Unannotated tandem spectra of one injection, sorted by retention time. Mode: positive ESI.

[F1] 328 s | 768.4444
{"mz": [768.4443, 568.3202, 495.9482, 239.0058, 551.3019, 132.0872],
 "ab": [10000, 700, 529, 513, 472, 433]}

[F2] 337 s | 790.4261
{"mz": [790.4254, 473.2050, 230.7394, 237.8985],
 "ab": [10000, 971, 556, 531]}

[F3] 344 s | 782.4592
{"mz": [782.4588, 582.3419, 664.3397, 549.0698, 225.0309, 168.1012],
 "ab": [10000, 1039, 662, 425, 417, 377]}

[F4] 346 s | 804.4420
{"mz": [804.4409, 306.3698, 306.3348, 235.0506, 784.1572, 499.6911, 181.0336, 90.9078, 98.0505, 191.2304, 443.9542, 89.9154, 84.8969],
 "ab": [10000, 1544, 1099, 517, 458, 455, 452, 424, 409, 402, 401, 396, 394]}

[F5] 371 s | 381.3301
{"mz": [381.3293, 145.0428, 129.0481, 363.3189, 365.2973, 340.1586, 113.0166, 347.2876, 131.0272, 147.0211, 165.8773, 315.0422, 82.0990, 218.2634],
 "ab": [10000, 1565, 1278, 705, 294, 240, 155, 148, 118, 112, 102, 99, 97, 93]}

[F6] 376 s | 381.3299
{"mz": [381.3294, 145.0428, 129.0481, 363.3184, 365.2987, 347.2870, 131.0271, 113.0167, 147.0217, 95.0161, 345.2707],
 "ab": [10000, 1514, 1249, 681, 372, 235, 172, 160, 117, 59, 58]}

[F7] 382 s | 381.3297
{"mz": [381.3294, 145.0428, 129.0480, 363.3194, 365.2985, 131.0270, 347.2871, 113.0169, 147.0217, 345.2717, 95.0164],
 "ab": [10000, 1619, 1238, 757, 325, 212, 190, 100, 99, 87, 82]}

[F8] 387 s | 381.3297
{"mz": [381.3293, 145.0427, 129.0479, 363.3188, 365.2975, 347.2881, 131.0272, 147.0215, 113.0167, 77.0059],
 "ab": [10000, 1526, 1267, 633, 419, 258, 203, 111, 111, 51]}

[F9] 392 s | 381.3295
{"mz": [381.3293, 145.0427, 129.0479, 363.3188, 365.2982, 347.2875, 131.0272, 113.0169, 147.0216, 95.0164, 340.3576],
 "ab": [10000, 1466, 1279, 639, 352, 275, 221, 128, 89, 62, 55]}

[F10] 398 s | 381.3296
{"mz": [381.3294, 145.0427, 129.0480, 340.3571, 363.3188, 365.2978, 347.2873, 113.0172, 131.0272, 147.0222, 95.0164, 77.0060],
 "ab": [10000, 1594, 1229, 967, 695, 344, 268, 150, 150, 120, 76, 55]}

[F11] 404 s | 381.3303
{"mz": [340.3572, 381.3293, 145.0427, 129.0479, 363.3188, 88.0761, 102.0918, 365.2979],
 "ab": [10000, 7471, 1138, 950, 455, 362, 236, 226]}

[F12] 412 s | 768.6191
{"mz": [311.2943, 173.1172, 115.0757, 117.0912, 133.0858, 269.2470, 99.0810, 113.0600, 191.1277, 97.0653, 95.0861, 100.0762, 175.1330, 75.0447],
 "ab": [10000, 1466, 1289, 1132, 792, 771, 709, 557, 545, 544, 511, 452, 449, 447]}

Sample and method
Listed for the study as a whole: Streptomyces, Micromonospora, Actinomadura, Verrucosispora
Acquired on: Q Exactive
Material: bacterial culture crude extract
Extract: ethyl acetate
Strain: PTE-007
Medium: medium A1
Time: 7 days
Method: Q Exactive, C18, positive mode
Data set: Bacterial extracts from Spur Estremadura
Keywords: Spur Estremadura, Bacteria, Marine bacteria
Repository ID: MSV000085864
